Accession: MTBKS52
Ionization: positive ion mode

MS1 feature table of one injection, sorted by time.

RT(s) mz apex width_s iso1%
1050 586.479 4.5e1 7 -
1050 542.521 3.0e1 11 -
1050 725.608 2.2e1 4 -
1050 715.628 2.1e1 5 -
1050 365.865 1.8e1 3 -
1050 503.398 1.6e1 3 -
1051 603.507 6.1e1 20 -
1051 575.493 5.1e1 4 -
1051 696.599 5.0e1 14 -
1051 643.536 4.6e1 6 -
1051 510.468 4.6e1 6 -
1051 543.425 3.6e1 5 -
1051 738.618 3.0e1 4 -
1051 770.663 2.4e1 3 -
1051 741.801 1.7e1 8 -
1051 638.598 7.9e1 3 -
1051 676.605 7.7e1 6 -
1051 694.620 7.1e1 7 -
1051 628.523 6.1e1 10 -
1051 536.472 5.7e1 8 -
1051 129.992 5.3e1 6 -
1051 589.494 5.2e1 9 -
1051 600.495 5.1e1 14 -
1051 570.542 4.2e1 4 -
1051 719.623 3.5e1 3 -
1051 528.496 3.3e1 10 -
1051 304.962 2.8e1 4 -
1051 500.487 1.6e1 3 -
1052 621.560 6.4e1 9 -
1052 588.503 6.1e1 7 -
1052 567.517 6.0e1 15 -
1052 611.560 4.7e1 6 -
1052 700.610 4.6e1 4 -
1052 572.476 3.3e1 4 -
1052 822.459 7.2e1 5 -
1052 732.647 4.9e1 9 -
1052 526.495 4.9e1 6 -
1052 705.580 4.8e1 5 -
1052 675.593 4.6e1 15 -
1052 699.582 3.7e1 4 -
1053 602.517 6.9e1 13 -
1053 619.535 6.2e1 4 -
1053 534.461 4.6e1 8 -
1053 758.649 2.9e1 6 -
1053 511.464 2.7e1 4 -
1053 102.093 1.9e1 4 -
1053 562.485 7.1e1 16 -
1053 575.475 4.9e1 11 -
1053 601.500 4.6e1 4 -
1053 229.130 3.6e1 4 -
1053 613.496 3.6e1 4 -
1053 559.448 3.3e1 12 -
1053 492.417 2.6e1 5 -
1053 799.624 1.5e1 4 -
1054 688.612 7.4e1 10 -
1054 633.557 6.9e1 4 -
1054 581.530 6.4e1 5 -
1054 591.509 5.9e1 9 -
1054 574.491 5.6e1 5 -
1054 579.511 5.6e1 7 -
1054 702.619 5.4e1 5 -
1054 522.459 4.5e1 13 -
1054 687.584 4.5e1 5 -
1054 535.454 4.2e1 7 -
1054 584.562 4.1e1 7 -
1054 532.452 3.8e1 6 -
1054 508.444 3.6e1 4 -
1054 498.468 2.8e1 8 -
1054 631.541 7.2e1 13 -
1054 617.515 5.8e1 10 -
1054 182.186 3.6e1 11 -
1055 548.474 5.6e1 13 -
1055 668.560 5.0e1 3 -
1055 659.556 4.9e1 3 -
1055 669.564 4.8e1 4 -
1055 716.622 4.6e1 7 -
1055 544.419 3.4e1 2 -
1055 742.635 2.9e1 6 -
1055 273.158 5.3e1 6 -
1055 102.131 3.6e1 13 -
1055 518.423 2.8e1 7 -
1055 504.409 1.8e1 4 -
1056 605.516 5.6e1 5 -
1056 597.553 4.3e1 7 -
1056 724.609 3.0e1 4 -
1056 326.862 2.8e1 5 -
1056 580.527 7.8e1 7 -
1056 644.553 5.8e1 3 -
1056 655.548 4.9e1 7 -
1056 714.617 4.5e1 6 -
1056 326.856 3.4e1 7 -
1057 630.542 5.6e1 7 -
1057 591.523 5.1e1 4 -
1057 105.961 3.9e1 6 -
1057 683.568 3.9e1 6 -
1057 186.147 3.8e1 6 -
1057 746.629 3.6e1 3 -
1057 469.890 7.0e1 3 -
1057 441.270 5.4e1 7 -
1058 821.463 7.4e1 11 -
